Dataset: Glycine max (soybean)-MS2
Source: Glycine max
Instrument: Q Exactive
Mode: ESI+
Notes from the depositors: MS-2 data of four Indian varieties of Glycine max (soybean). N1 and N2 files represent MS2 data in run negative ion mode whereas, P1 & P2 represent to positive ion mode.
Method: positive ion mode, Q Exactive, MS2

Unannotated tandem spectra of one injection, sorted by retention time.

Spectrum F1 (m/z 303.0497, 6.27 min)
**+++ (33-100%)** 243.170 204.150 86.097 72.081 102.092 301.124 185.092 70.066 303.050
**++ (8-33%)** 164.071 84.081 56.965 287.138 124.076

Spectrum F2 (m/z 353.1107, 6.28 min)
**+++ (33-100%)** 130.050 136.076
**++ (8-33%)** 202.086 165.055 182.081 84.045 248.091
**+ (0-8%)** 137.079 172.060 131.053 293.113 203.089 247.107 147.044

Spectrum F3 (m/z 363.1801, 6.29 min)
**+++ (33-100%)** 203.052 361.146 185.042 84.045
**++ (8-33%)** 86.097 147.044 136.076 70.066 165.055 177.091 219.134 165.091 156.065 219.047

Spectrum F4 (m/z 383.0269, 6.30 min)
**+++ (33-100%)** 83.086 205.089 101.096
**++ (8-33%)** 222.116 85.029 147.044
**+ (0-8%)** 70.066 105.001 130.050 127.039 55.055 235.031 136.076 175.120

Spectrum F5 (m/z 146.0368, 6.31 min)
**+++ (33-100%)** 119.049 118.065
**++ (8-33%)** 91.055 144.081
**+ (0-8%)** 122.019 120.053

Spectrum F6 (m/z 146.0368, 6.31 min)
**+++ (33-100%)** 119.049 118.065
**++ (8-33%)** 91.055
**+ (0-8%)** 144.081 122.019 120.053 117.034

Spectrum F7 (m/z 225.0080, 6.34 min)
**+++ (33-100%)** 180.102
**++ (8-33%)** 147.080 120.081 119.086 136.076 165.055 209.165 121.065 149.023 143.085 95.050 93.070 83.050 207.100

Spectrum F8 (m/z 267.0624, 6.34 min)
**+++ (33-100%)** 175.075 135.081 119.086 187.112 159.080 165.091 201.128 161.096 175.112 159.117 73.047 121.065 95.050 75.027

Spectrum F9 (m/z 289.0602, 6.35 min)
**+++ (33-100%)** 267.002 158.997 193.002 150.991 98.976 206.981 248.992 177.007 116.986
**++ (8-33%)** 174.991 244.097 132.981 285.013 127.039

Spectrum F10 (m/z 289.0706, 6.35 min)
**+++ (33-100%)** 267.002 158.996 150.991 193.002 248.992 206.981 98.976 177.007 116.986
**++ (8-33%)** 285.013 174.991 132.981 244.097 127.039

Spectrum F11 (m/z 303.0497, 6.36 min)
**+++ (33-100%)** 172.039 190.050
**++ (8-33%)** 215.081 144.044 199.050 189.066
**+ (0-8%)** 287.066 241.061 187.087 303.050 201.066 245.056 259.071 116.049

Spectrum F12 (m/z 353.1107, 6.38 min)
**+++ (33-100%)** 130.050 136.076
**++ (8-33%)** 202.086 165.055 182.081 84.045 120.081 248.091
**+ (0-8%)** 147.044 172.060 137.079 131.054 293.113 177.054

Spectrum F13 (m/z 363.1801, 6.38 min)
**+++ (33-100%)** 203.052 101.060 185.042 177.055 73.065 145.029
**++ (8-33%)** 361.143 86.097 147.044 85.029 201.051 70.066 219.134 257.113

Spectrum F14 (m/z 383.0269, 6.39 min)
**+++ (33-100%)** 83.086 205.089 101.096
**++ (8-33%)** 147.044 177.055 222.116 85.029 70.066 145.028 130.050 105.001 72.082 110.072 213.123

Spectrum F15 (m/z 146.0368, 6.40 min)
**+++ (33-100%)** 119.049
**++ (8-33%)** 91.055 118.065
**+ (0-8%)** 122.019 117.034 144.081 120.053 89.039

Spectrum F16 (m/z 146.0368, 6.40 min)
**+++ (33-100%)** 119.049
**++ (8-33%)** 118.065 91.055
**+ (0-8%)** 122.019 117.034 144.081 120.053 89.039

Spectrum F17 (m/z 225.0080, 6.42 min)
**+++ (33-100%)** 180.102
**++ (8-33%)** 95.050 147.080 151.039 120.081 121.065 149.023 176.981 119.086 165.055 93.070 163.112 209.166 136.076

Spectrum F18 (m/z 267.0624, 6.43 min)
**+++ (33-100%)** 175.075 135.080 73.047 75.027 91.058 59.032 159.117 175.112 119.086 187.112 95.050 159.081 201.127 98.976

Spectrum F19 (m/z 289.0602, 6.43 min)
**+++ (33-100%)** 267.002 158.996 248.992 193.002 150.991 98.976 206.981 177.007
**++ (8-33%)** 116.986 285.013 127.039 174.991 132.981 134.997

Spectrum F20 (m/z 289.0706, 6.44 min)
**+++ (33-100%)** 267.002 158.996 248.991 150.991 193.002 98.976 177.007 206.981
**++ (8-33%)** 116.986 174.991 285.013 127.039 132.981 134.997

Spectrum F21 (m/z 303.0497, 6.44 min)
**+++ (33-100%)** 172.039 190.050
**++ (8-33%)** 215.081 144.044 199.050 189.066
**+ (0-8%)** 287.066 303.050 241.060 187.087 201.066 245.056 259.071 116.049

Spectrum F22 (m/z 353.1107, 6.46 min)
**+++ (33-100%)** 130.050 136.076 193.049
**++ (8-33%)** 202.086 165.055 182.081 115.076 84.045 248.091
**+ (0-8%)** 147.044 120.081 137.079 172.060 177.055

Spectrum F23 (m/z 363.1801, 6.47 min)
**+++ (33-100%)** 177.091 122.027 203.052
**++ (8-33%)** 361.140 177.055 185.042 187.075 131.086 159.080 145.028 178.095 101.060 149.096 86.097

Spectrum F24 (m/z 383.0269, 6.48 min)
**+++ (33-100%)** 83.086 205.089 147.044 381.114 101.096
**++ (8-33%)** 177.055 338.207 222.116 156.077 70.066 110.071 282.141 85.029 151.039

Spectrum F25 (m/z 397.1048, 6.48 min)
**+++ (33-100%)** 353.084 149.021 147.044 311.074 120.081
**++ (8-33%)** 85.029 239.023 70.066 127.039 177.055 271.043 105.034 72.081 84.081

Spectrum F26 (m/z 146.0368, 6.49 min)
**+++ (33-100%)** 119.049
**++ (8-33%)** 118.065 91.055 122.019
**+ (0-8%)** 144.081 120.053 117.034 72.081

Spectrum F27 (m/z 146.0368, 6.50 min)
**+++ (33-100%)** 119.049
**++ (8-33%)** 118.065 91.055 122.019
**+ (0-8%)** 144.081 120.052 117.034 72.081 124.015

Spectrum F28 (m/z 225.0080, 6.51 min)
**+++ (33-100%)** 180.102 176.981 95.050 149.023 199.997 149.096 121.065
**++ (8-33%)** 167.070 162.054 165.055 120.081 93.070 69.071 147.081

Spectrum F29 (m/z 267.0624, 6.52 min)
**+++ (33-100%)** 73.047 91.058 75.027 175.075 136.062 135.080 93.037 59.032 98.976 77.042 175.111 187.112 159.117 119.086

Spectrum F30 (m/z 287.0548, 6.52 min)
**+++ (33-100%)** 285.075 70.066 127.039 287.054 116.071 112.076 85.029 231.065 149.023 86.097 103.040
**++ (8-33%)** 97.029 285.125 143.118
